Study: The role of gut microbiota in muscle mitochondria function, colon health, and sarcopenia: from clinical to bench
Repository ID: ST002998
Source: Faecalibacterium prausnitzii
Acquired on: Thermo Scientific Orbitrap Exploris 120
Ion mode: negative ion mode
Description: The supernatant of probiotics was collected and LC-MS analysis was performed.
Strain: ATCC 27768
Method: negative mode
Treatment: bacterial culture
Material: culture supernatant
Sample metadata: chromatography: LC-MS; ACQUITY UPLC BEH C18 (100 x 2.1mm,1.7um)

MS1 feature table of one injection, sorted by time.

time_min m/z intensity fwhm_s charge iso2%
2.62 511.3 3.8e5 5 - -
2.63 377.2 2.5e6 5 - -
2.63 437.3 2.3e6 9 1 -
2.63 192.1 2.0e6 3 - -
2.63 583.2 1.5e6 3 - -
2.63 366.1 1.3e6 7 - -
2.63 322.1 1.2e6 3 - -
2.63 527.3 9.8e5 3 - -
2.63 601.3 8.9e5 4 - -
2.63 257.1 7.8e5 3 - -
2.63 307.1 7.4e5 8 - -
2.63 479.2 7.0e5 5 - -
2.63 461.2 6.4e5 5 - -
2.63 567.3 4.5e5 3 - -
2.63 246.1 4.0e5 3 - -
2.63 522.3 3.9e5 3 - -
2.64 190.1 2.4e6 3 - -
2.64 358.2 2.3e6 3 - -
2.64 469.3 2.0e6 3 - -
2.64 229.1 1.6e6 3 - -
2.64 232.1 1.4e6 4 - -
2.64 391.2 1.4e6 5 - -
2.64 526.3 1.3e6 5 - -
2.64 548.2 1.3e6 3 - -
2.64 269.1 1.3e6 4 - -
2.64 262.1 1.2e6 3 - -
2.64 484.3 1.2e6 5 - -
2.64 438.2 1.1e6 3 - -
2.64 415.2 1.0e6 7 - -
2.64 493.2 9.9e5 3 - -
2.64 487.2 9.7e5 6 - -
2.64 314.1 9.5e5 3 - -
2.64 346.2 8.1e5 12 - -
2.64 240.1 7.1e5 7 - -
2.64 319.2 6.5e5 5 - -
2.64 393.1 6.3e5 5 - -
2.64 263.0 5.2e5 5 - -
2.64 472.3 4.3e5 3 - -
2.64 265.1 3.3e5 6 - -
2.65 215.1 2.5e6 6 - -
